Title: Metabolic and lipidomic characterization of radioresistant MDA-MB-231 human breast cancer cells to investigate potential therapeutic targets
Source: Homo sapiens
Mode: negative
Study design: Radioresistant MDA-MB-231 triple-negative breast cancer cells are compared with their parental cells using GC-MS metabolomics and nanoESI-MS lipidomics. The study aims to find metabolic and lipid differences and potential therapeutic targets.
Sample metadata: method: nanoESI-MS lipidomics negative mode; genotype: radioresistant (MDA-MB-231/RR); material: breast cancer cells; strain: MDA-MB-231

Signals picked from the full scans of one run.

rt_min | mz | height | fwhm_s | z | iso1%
0.40 | 762.0 | 4.4e3 | 6 | - | -
0.40 | 1065.5 | 3.7e3 | 5 | - | -
0.40 | 791.4 | 3.5e3 | 9 | - | -
0.40 | 628.0 | 3.5e3 | 3 | - | -
0.40 | 1043.6 | 3.4e3 | 7 | - | -
0.40 | 887.6 | 6.5e3 | 6 | 1 | 57
0.40 | 1062.9 | 4.1e3 | 12 | - | -
0.40 | 1065.0 | 3.8e3 | 3 | - | -
0.40 | 1060.6 | 3.6e3 | 8 | - | -
0.40 | 591.6 | 3.2e3 | 2 | - | -
0.40 | 1035.5 | 3.1e3 | 2 | - | -
0.41 | 1040.4 | 4.4e3 | 6 | - | -
0.41 | 579.0 | 3.9e3 | 8 | - | -
0.41 | 819.2 | 3.8e3 | 6 | - | -
0.41 | 640.1 | 5.7e3 | 4 | - | -
0.41 | 722.5 | 4.4e3 | 7 | - | -
0.41 | 1040.5 | 3.7e3 | 20 | - | -
0.41 | 508.6 | 3.2e3 | 3 | - | -
0.41 | 844.6 | 3.2e3 | 2 | - | -
0.41 | 535.9 | 5.7e3 | 5 | - | -
0.41 | 632.8 | 4.7e3 | 4 | - | -
0.41 | 575.8 | 4.5e3 | 6 | - | -
0.41 | 577.3 | 4.5e3 | 6 | - | -
0.41 | 556.6 | 3.7e3 | 2 | - | -
0.41 | 605.1 | 3.2e3 | 7 | - | -
0.41 | 608.2 | 6.7e3 | 2 | - | -
0.41 | 1067.4 | 5.2e3 | 3 | - | -
0.41 | 887.2 | 3.8e3 | 1 | - | -
0.41 | 639.7 | 3.6e3 | 3 | - | -
0.41 | 845.5 | 3.3e3 | 6 | - | -
0.41 | 721.5 | 3.2e3 | 3 | - | -
0.41 | 1088.6 | 3.0e3 | 14 | - | -
0.41 | 748.6 | 6.3e3 | 2 | - | -
0.41 | 809.7 | 5.5e3 | 6 | 1 | 50
0.41 | 810.0 | 4.5e3 | 11 | 1 | 61
0.41 | 552.2 | 4.1e3 | 3 | - | -
0.41 | 552.0 | 4.0e3 | 11 | - | -
0.41 | 1060.1 | 3.8e3 | 11 | 1 | 59
0.41 | 775.6 | 3.6e3 | 3 | - | -
0.41 | 1042.8 | 3.4e3 | 2 | - | -
0.41 | 625.1 | 3.3e3 | 7 | - | -
0.41 | 762.7 | 3.2e3 | 1 | - | -
0.41 | 804.7 | 3.2e3 | 3 | - | -
0.41 | 591.0 | 3.2e3 | 3 | - | -
0.42 | 789.1 | 7.5e3 | 1 | - | -
0.42 | 558.7 | 6.4e3 | 2 | - | -
0.42 | 805.4 | 5.4e3 | 7 | - | -
0.42 | 632.2 | 5.2e3 | 15 | - | -
0.42 | 566.8 | 4.6e3 | 4 | - | -
0.42 | 834.3 | 4.3e3 | 3 | - | -
0.42 | 533.0 | 3.3e3 | 13 | - | -
0.42 | 553.0 | 3.2e3 | 3 | - | -
0.42 | 595.2 | 7.4e3 | 3 | - | -
0.42 | 886.7 | 5.7e3 | 2 | - | -
0.42 | 774.6 | 3.8e3 | 1 | - | -
0.42 | 1089.4 | 3.6e3 | 5 | - | -
0.42 | 622.0 | 3.6e3 | 10 | - | -
0.42 | 540.0 | 3.1e3 | 7 | 1 | 53
0.42 | 836.3 | 4.4e3 | 10 | 1 | 58
0.42 | 834.7 | 4.2e3 | 3 | - | -
0.42 | 844.4 | 3.7e3 | 2 | - | -
0.42 | 804.1 | 3.3e3 | 5 | - | -
0.42 | 789.3 | 7.5e3 | 9 | - | -
0.42 | 576.0 | 5.5e3 | 8 | 1 | 56
0.42 | 766.5 | 4.5e3 | 6 | - | -
0.42 | 831.8 | 4.1e3 | 8 | 1 | 84
0.42 | 1013.5 | 3.7e3 | 6 | 1 | 82
0.42 | 883.6 | 3.3e3 | 5 | - | -
0.42 | 1055.3 | 3.3e3 | 2 | 1 | 71
0.42 | 595.7 | 4.8e3 | 2 | - | -
0.42 | 631.2 | 3.9e3 | 3 | - | -
0.43 | 818.4 | 6.7e3 | 7 | - | -
0.43 | 534.5 | 6.4e3 | 7 | - | -
0.43 | 560.0 | 4.7e3 | 9 | - | -
0.43 | 593.3 | 4.6e3 | 9 | - | -
0.43 | 833.9 | 3.7e3 | 7 | - | -
0.43 | 633.4 | 3.4e3 | 3 | - | -
0.43 | 811.5 | 3.3e3 | 13 | - | -
0.43 | 748.6 | 7.4e3 | 5 | - | -
0.43 | 535.3 | 6.8e3 | 1 | - | -
0.43 | 1066.9 | 5.1e3 | 14 | - | -
0.43 | 511.1 | 4.8e3 | 5 | 1 | 41
0.43 | 761.7 | 4.6e3 | 1 | - | -
0.43 | 534.1 | 3.8e3 | 2 | - | -
0.43 | 819.7 | 3.5e3 | 1 | - | -
0.43 | 773.5 | 3.3e3 | 2 | - | -
0.43 | 783.3 | 3.3e3 | 6 | - | -
0.43 | 509.1 | 4.3e3 | 4 | - | -
0.43 | 744.6 | 3.7e3 | 5 | - | -
0.43 | 693.5 | 3.6e3 | 5 | - | -
0.43 | 643.2 | 3.5e3 | 3 | - | -
0.43 | 601.0 | 3.3e3 | 7 | - | -
0.43 | 568.2 | 7.3e3 | 8 | - | -
0.43 | 863.6 | 6.4e3 | 2 | 1 | 48
0.43 | 580.2 | 5.4e3 | 15 | - | -
0.43 | 721.6 | 4.3e3 | 5 | - | -
0.43 | 642.2 | 3.6e3 | 3 | - | -
0.43 | 628.3 | 3.1e3 | 6 | - | -
0.43 | 1031.3 | 3.1e3 | 10 | - | -
0.44 | 784.8 | 5.6e3 | 6 | - | -
0.44 | 759.1 | 3.9e3 | 1 | - | -
0.44 | 557.9 | 3.6e3 | 5 | - | -
0.44 | 1041.7 | 3.5e3 | 10 | - | -
0.44 | 1065.5 | 3.4e3 | 2 | - | -
0.44 | 1039.3 | 3.2e3 | 6 | - | -
0.44 | 807.3 | 7.2e3 | 2 | - | -
0.44 | 766.7 | 4.1e3 | 1 | 1 | 60
0.44 | 776.5 | 3.9e3 | 6 | - | -
0.44 | 1060.8 | 3.1e3 | 1 | - | -
0.44 | 540.4 | 3.1e3 | 1 | - | -
0.44 | 606.9 | 7.2e3 | 14 | - | -
0.44 | 775.5 | 4.5e3 | 3 | 1 | 74
0.44 | 749.0 | 4.3e3 | 1 | - | -
0.44 | 1084.1 | 3.3e3 | 4 | - | -
0.44 | 624.5 | 3.3e3 | 8 | - | -
0.44 | 560.8 | 6.6e3 | 6 | - | -
0.44 | 597.2 | 5.8e3 | 5 | - | -
0.44 | 576.3 | 5.0e3 | 1 | - | -
0.44 | 832.4 | 4.1e3 | 10 | - | -
0.44 | 633.7 | 3.7e3 | 9 | - | -
0.44 | 596.9 | 3.5e3 | 1 | - | -
0.44 | 716.6 | 3.1e3 | 5 | - | -
0.44 | 558.6 | 6.8e3 | 6 | - | -
0.44 | 536.2 | 6.7e3 | 9 | - | -
0.44 | 790.5 | 6.1e3 | 4 | - | -
0.44 | 611.7 | 5.3e3 | 4 | - | -
0.44 | 618.1 | 4.2e3 | 5 | - | -
0.44 | 599.5 | 4.1e3 | 5 | - | -
0.44 | 588.9 | 4.0e3 | 9 | - | -
0.44 | 1068.3 | 3.8e3 | 9 | - | -
0.44 | 623.9 | 3.6e3 | 2 | - | -
0.44 | 634.8 | 3.5e3 | 5 | 1 | 64
0.44 | 644.1 | 3.4e3 | 5 | - | -
0.44 | 764.5 | 3.2e3 | 4 | 1 | 77
0.44 | 804.9 | 3.1e3 | 4 | - | -
0.45 | 592.2 | 6.3e3 | 8 | - | -
0.45 | 609.7 | 5.6e3 | 2 | - | -
0.45 | 551.0 | 3.8e3 | 4 | - | -
0.45 | 635.9 | 3.7e3 | 9 | - | -
0.45 | 590.8 | 3.7e3 | 8 | - | -
0.45 | 1042.6 | 3.5e3 | 6 | - | -
0.45 | 718.6 | 7.4e3 | 3 | 1 | 71
0.45 | 580.0 | 5.3e3 | 6 | - | -
0.45 | 805.9 | 4.4e3 | 9 | - | -
0.45 | 835.5 | 4.4e3 | 8 | 1 | 76
0.45 | 836.5 | 4.0e3 | 8 | - | -
0.45 | 549.7 | 3.5e3 | 6 | - | -
0.45 | 716.5 | 3.4e3 | 5 | - | -
0.45 | 1065.2 | 3.4e3 | 4 | - | -
0.45 | 1060.1 | 3.1e3 | 13 | - | -
0.45 | 583.4 | 5.3e3 | 1 | - | -
0.45 | 592.0 | 5.2e3 | 3 | - | -
0.45 | 790.8 | 4.1e3 | 1 | - | -
0.45 | 832.2 | 3.3e3 | 2 | - | -
0.45 | 1056.8 | 3.0e3 | 2 | - | -
0.45 | 577.4 | 4.8e3 | 3 | - | -
0.45 | 558.2 | 3.9e3 | 2 | - | -
0.45 | 591.5 | 3.5e3 | 3 | - | -
0.45 | 622.2 | 3.2e3 | 3 | - | -
0.45 | 590.1 | 5.7e3 | 9 | - | -
0.45 | 819.5 | 4.6e3 | 4 | - | -
0.45 | 1067.0 | 4.6e3 | 19 | - | -
0.45 | 750.6 | 4.5e3 | 8 | - | -
0.45 | 791.7 | 3.6e3 | 1 | - | -
0.45 | 831.8 | 3.5e3 | 23 | - | -
0.45 | 810.7 | 3.4e3 | 2 | - | -
0.45 | 1086.2 | 3.1e3 | 5 | - | -
0.46 | 807.1 | 7.4e3 | 1 | - | -
0.46 | 595.7 | 6.0e3 | 3 | - | -
0.46 | 745.5 | 3.7e3 | 12 | - | -
0.46 | 863.6 | 4.8e3 | 3 | - | -
0.46 | 552.2 | 4.4e3 | 8 | - | -
0.46 | 720.5 | 3.4e3 | 2 | - | -
0.46 | 1037.9 | 3.2e3 | 2 | - | -
0.46 | 837.5 | 3.2e3 | 6 | 1 | 73
0.46 | 1061.5 | 3.1e3 | 2 | - | -
0.46 | 886.5 | 5.5e3 | 2 | - | -
0.46 | 556.5 | 4.1e3 | 12 | - | -
0.46 | 834.0 | 3.6e3 | 5 | - | -
0.46 | 1026.5 | 3.1e3 | 1 | - | -
0.46 | 792.4 | 3.1e3 | 6 | - | -
0.46 | 642.1 | 3.8e3 | 2 | - | -
0.46 | 534.2 | 3.6e3 | 4 | - | -
0.46 | 1046.6 | 3.6e3 | 1 | - | -
0.46 | 744.6 | 3.1e3 | 3 | - | -
0.47 | 759.7 | 6.9e3 | 1 | - | -
0.47 | 612.6 | 5.5e3 | 2 | - | -
0.47 | 614.0 | 5.3e3 | 1 | - | -
0.47 | 600.0 | 5.1e3 | 10 | - | -
0.47 | 626.2 | 4.8e3 | 4 | - | -
0.47 | 774.5 | 4.3e3 | 4 | - | -
0.47 | 783.6 | 3.7e3 | 4 | - | -
0.47 | 1028.2 | 3.5e3 | 4 | - | -
0.47 | 1064.3 | 3.4e3 | 5 | - | -
0.47 | 637.0 | 3.4e3 | 9 | - | -
0.47 | 583.2 | 7.1e3 | 2 | - | -
0.47 | 567.1 | 5.4e3 | 8 | - | -
0.47 | 581.3 | 4.1e3 | 5 | - | -
0.47 | 1059.0 | 3.3e3 | 3 | - | -
0.47 | 844.3 | 3.1e3 | 5 | - | -
0.47 | 887.6 | 6.8e3 | 6 | 1 | 55
0.47 | 556.9 | 6.4e3 | 8 | - | -
0.47 | 607.2 | 6.4e3 | 3 | - | -
0.47 | 834.4 | 4.2e3 | 4 | - | -
0.47 | 1042.6 | 4.1e3 | 8 | - | -
0.47 | 632.5 | 4.0e3 | 1 | - | -
0.47 | 590.5 | 3.3e3 | 1 | - | -
0.47 | 556.4 | 3.2e3 | 3 | - | -
0.47 | 568.1 | 6.5e3 | 5 | - | -
0.47 | 539.0 | 6.1e3 | 5 | - | -
0.47 | 511.0 | 4.5e3 | 7 | - | -
0.47 | 757.7 | 4.2e3 | 4 | - | -
0.47 | 634.1 | 3.6e3 | 9 | - | -
0.47 | 559.7 | 3.5e3 | 4 | - | -
0.47 | 599.1 | 3.4e3 | 9 | - | -
0.47 | 866.4 | 3.3e3 | 3 | 1 | 77
0.48 | 583.8 | 7.4e3 | 6 | - | -
0.48 | 833.6 | 4.1e3 | 19 | - | -
0.48 | 810.5 | 3.9e3 | 7 | - | -
0.48 | 1089.6 | 3.3e3 | 5 | - | -
0.48 | 1059.5 | 3.2e3 | 5 | - | -
0.48 | 807.2 | 7.4e3 | 1 | - | -
0.48 | 594.9 | 6.9e3 | 13 | - | -
0.48 | 718.5 | 6.8e3 | 3 | 1 | 61
0.48 | 1065.8 | 3.3e3 | 3 | - | -
0.48 | 864.8 | 3.2e3 | 4 | - | -
0.48 | 592.4 | 5.5e3 | 1 | - | -
0.48 | 550.1 | 5.3e3 | 6 | - | -
0.48 | 632.5 | 5.2e3 | 14 | - | -
0.48 | 758.1 | 4.9e3 | 9 | - | -
0.48 | 783.9 | 4.8e3 | 10 | - | -
0.48 | 1062.5 | 4.0e3 | 5 | 1 | 90
0.48 | 749.6 | 3.9e3 | 6 | - | -
0.48 | 1038.7 | 3.0e3 | 10 | - | -
0.48 | 615.4 | 5.8e3 | 2 | - | -
0.48 | 641.2 | 3.6e3 | 11 | - | -
0.48 | 618.1 | 3.5e3 | 2 | - | -
0.48 | 1086.4 | 3.2e3 | 14 | - | -
0.48 | 1058.5 | 3.2e3 | 4 | - | -
0.48 | 1038.5 | 3.1e3 | 6 | - | -
0.48 | 598.2 | 4.6e3 | 11 | - | -
0.48 | 630.2 | 4.2e3 | 7 | - | -
0.48 | 589.1 | 4.1e3 | 1 | - | -
0.48 | 589.5 | 3.9e3 | 4 | - | -
0.48 | 766.4 | 3.4e3 | 5 | - | -
0.49 | 612.0 | 7.1e3 | 2 | - | -
0.49 | 593.5 | 4.7e3 | 1 | - | -
0.49 | 592.1 | 6.8e3 | 6 | 1 | 54
0.49 | 886.6 | 6.2e3 | 5 | - | -
0.49 | 775.6 | 4.5e3 | 4 | 1 | 71
0.49 | 604.1 | 3.5e3 | 4 | - | -
0.49 | 624.1 | 3.3e3 | 5 | - | -
0.49 | 835.6 | 6.8e3 | 6 | - | -
0.49 | 748.6 | 6.6e3 | 7 | 1 | 35
0.49 | 581.3 | 3.8e3 | 10 | - | -
0.49 | 596.4 | 7.2e3 | 1 | - | -
0.49 | 539.0 | 5.9e3 | 7 | - | -
0.49 | 819.3 | 4.3e3 | 8 | 1 | 72
0.49 | 579.6 | 4.1e3 | 3 | - | -
0.49 | 613.5 | 4.1e3 | 1 | - | -
0.49 | 599.7 | 4.0e3 | 3 | - | -
0.49 | 1030.4 | 3.7e3 | 3 | - | -
0.49 | 1013.7 | 3.1e3 | 3 | 1 | 89
0.49 | 536.3 | 7.2e3 | 9 | - | -
0.49 | 588.0 | 5.5e3 | 5 | - | -
0.49 | 630.9 | 4.7e3 | 6 | - | -
0.49 | 863.7 | 4.7e3 | 5 | - | -
0.49 | 599.0 | 3.8e3 | 7 | - | -
0.49 | 1063.5 | 3.6e3 | 11 | - | -
0.49 | 1029.5 | 3.1e3 | 3 | - | -
0.50 | 561.8 | 7.4e3 | 7 | - | -
0.50 | 614.2 | 6.2e3 | 3 | - | -
0.50 | 887.6 | 5.4e3 | 4 | - | -
0.50 | 593.6 | 5.3e3 | 1 | - | -
0.50 | 1076.4 | 3.3e3 | 2 | - | -
0.50 | 597.3 | 4.8e3 | 8 | - | -
0.50 | 598.2 | 4.6e3 | 1 | - | -
0.50 | 833.5 | 4.3e3 | 10 | - | -
0.50 | 806.2 | 4.3e3 | 3 | - | -
0.50 | 1070.4 | 3.4e3 | 6 | - | -
0.50 | 508.8 | 3.3e3 | 1 | - | -
0.50 | 865.6 | 3.1e3 | 7 | - | -
0.50 | 643.0 | 3.0e3 | 3 | - | -
0.50 | 577.7 | 6.2e3 | 2 | - | -
0.50 | 630.3 | 5.9e3 | 8 | 1 | 61
0.50 | 632.1 | 4.5e3 | 8 | - | -
0.50 | 588.9 | 3.9e3 | 10 | - | -
0.50 | 1065.9 | 3.5e3 | 8 | - | -
0.50 | 569.2 | 3.3e3 | 6 | 1 | 59
0.50 | 812.0 | 3.1e3 | 1 | - | -
0.50 | 539.8 | 3.0e3 | 3 | - | -
0.50 | 613.0 | 5.2e3 | 1 | - | -
0.50 | 835.4 | 4.1e3 | 4 | - | -
0.50 | 642.0 | 3.3e3 | 3 | - | -
0.51 | 759.1 | 4.1e3 | 1 | - | -
0.51 | 805.4 | 4.0e3 | 8 | - | -
0.51 | 1040.5 | 3.5e3 | 5 | - | -
0.51 | 602.0 | 3.3e3 | 3 | - | -
0.51 | 820.3 | 3.3e3 | 5 | - | -
0.51 | 1087.4 | 3.0e3 | 7 | - | -
0.51 | 558.9 | 7.2e3 | 13 | - | -
0.51 | 606.5 | 5.7e3 | 6 | - | -
0.51 | 819.6 | 4.9e3 | 3 | - | -
0.51 | 579.1 | 4.1e3 | 7 | - | -
0.51 | 1067.9 | 3.6e3 | 5 | - | -
0.51 | 1066.0 | 4.3e3 | 9 | 1 | 103
0.51 | 1069.8 | 3.6e3 | 7 | - | -
0.51 | 593.6 | 6.2e3 | 2 | - | -
0.51 | 534.5 | 5.1e3 | 2 | - | -
0.51 | 810.5 | 3.8e3 | 5 | - | -
0.51 | 569.1 | 3.3e3 | 2 | - | -
0.51 | 634.5 | 3.1e3 | 1 | - | -
0.51 | 590.1 | 5.3e3 | 7 | - | -
0.51 | 783.9 | 4.8e3 | 6 | - | -
0.51 | 1064.8 | 3.7e3 | 2 | - | -
0.51 | 540.1 | 3.6e3 | 10 | - | -
0.52 | 535.8 | 6.5e3 | 9 | - | -
0.52 | 626.3 | 3.6e3 | 4 | - | -
0.52 | 591.1 | 3.6e3 | 7 | - | -
0.52 | 1012.4 | 3.2e3 | 9 | - | -
0.52 | 791.4 | 3.1e3 | 6 | - | -
0.52 | 609.5 | 7.5e3 | 9 | - | -
0.52 | 576.1 | 4.8e3 | 6 | - | -
0.52 | 591.8 | 4.0e3 | 1 | - | -
0.52 | 632.5 | 3.5e3 | 3 | - | -
0.52 | 576.8 | 3.2e3 | 5 | - | -
0.52 | 1069.3 | 3.0e3 | 4 | - | -
0.52 | 614.0 | 7.2e3 | 2 | - | -
0.52 | 608.7 | 7.2e3 | 7 | - | -
0.52 | 580.7 | 5.5e3 | 3 | - | -
0.52 | 1064.9 | 3.8e3 | 11 | - | -
0.52 | 1030.4 | 3.5e3 | 8 | - | -
0.52 | 639.6 | 3.5e3 | 10 | - | -
0.52 | 509.3 | 3.4e3 | 2 | - | -
0.52 | 568.4 | 7.1e3 | 2 | - | -
0.52 | 561.4 | 5.6e3 | 1 | - | -
0.52 | 804.6 | 3.9e3 | 9 | - | -
0.52 | 588.9 | 3.6e3 | 1 | - | -
0.52 | 805.7 | 4.5e3 | 18 | - | -
0.52 | 579.3 | 3.2e3 | 1 | - | -
0.53 | 581.3 | 3.9e3 | 1 | - | -
0.53 | 819.7 | 3.4e3 | 1 | - | -
0.53 | 1088.2 | 3.2e3 | 5 | - | -
0.53 | 865.5 | 3.2e3 | 5 | - | -
0.53 | 844.4 | 3.2e3 | 4 | - | -
0.53 | 616.3 | 6.8e3 | 1 | - | -
0.53 | 590.3 | 5.4e3 | 3 | - | -
0.53 | 762.3 | 3.7e3 | 11 | - | -
0.53 | 693.5 | 3.5e3 | 3 | - | -
0.53 | 636.2 | 3.1e3 | 11 | - | -
0.53 | 693.5 | 3.1e3 | 4 | - | -
0.53 | 569.1 | 3.1e3 | 6 | - | -
0.53 | 638.0 | 3.1e3 | 5 | - | -
0.53 | 863.6 | 5.0e3 | 5 | - | -
0.53 | 642.0 | 4.2e3 | 6 | - | -
0.53 | 833.8 | 3.7e3 | 7 | - | -
0.53 | 611.9 | 7.5e3 | 9 | - | -
0.53 | 1062.3 | 4.3e3 | 5 | - | -
0.53 | 633.1 | 4.1e3 | 8 | - | -
0.53 | 1079.6 | 3.9e3 | 2 | - | -
0.53 | 816.3 | 3.2e3 | 6 | - | -
0.53 | 1070.6 | 3.2e3 | 3 | 1 | 80
0.53 | 1037.7 | 3.2e3 | 4 | - | -
0.54 | 561.0 | 7.5e3 | 8 | - | -
0.54 | 887.6 | 6.6e3 | 6 | - | -
0.54 | 588.0 | 6.4e3 | 4 | - | -
0.54 | 750.7 | 4.6e3 | 4 | - | -
0.54 | 834.3 | 4.3e3 | 3 | - | -
0.54 | 748.8 | 4.3e3 | 2 | - | -
0.54 | 639.8 | 4.1e3 | 3 | - | -
0.54 | 721.6 | 3.9e3 | 5 | - | -
0.54 | 622.1 | 3.2e3 | 8 | - | -
0.54 | 634.3 | 3.2e3 | 3 | - | -
0.54 | 534.8 | 7.4e3 | 2 | - | -
0.54 | 718.6 | 7.4e3 | 3 | - | -
0.54 | 582.7 | 6.9e3 | 6 | - | -
0.54 | 761.4 | 6.3e3 | 2 | - | -
0.54 | 613.7 | 5.8e3 | 7 | - | -
0.54 | 1064.4 | 4.7e3 | 2 | - | -
0.54 | 746.5 | 3.6e3 | 4 | - | -
0.54 | 617.6 | 3.3e3 | 3 | - | -
0.54 | 864.5 | 3.1e3 | 11 | - | -
0.54 | 720.6 | 3.1e3 | 7 | - | -
0.54 | 550.0 | 4.4e3 | 6 | - | -
0.54 | 639.4 | 3.4e3 | 4 | - | -
0.54 | 1013.7 | 3.2e3 | 1 | - | -
0.54 | 886.6 | 7.3e3 | 5 | - | -
0.54 | 632.1 | 5.8e3 | 8 | - | -
0.54 | 509.1 | 4.4e3 | 1 | - | -
0.54 | 634.9 | 3.6e3 | 4 | - | -
0.54 | 625.9 | 3.5e3 | 5 | - | -
0.54 | 596.2 | 7.4e3 | 4 | - | -
0.54 | 560.8 | 7.1e3 | 3 | - | -
0.54 | 861.5 | 5.2e3 | 1 | - | -
0.54 | 593.1 | 5.1e3 | 8 | - | -
0.54 | 809.7 | 4.8e3 | 8 | - | -
0.54 | 558.4 | 4.6e3 | 4 | - | -
0.54 | 749.6 | 4.4e3 | 3 | - | -
0.54 | 557.1 | 4.4e3 | 4 | - | -
0.54 | 888.6 | 3.5e3 | 6 | - | -
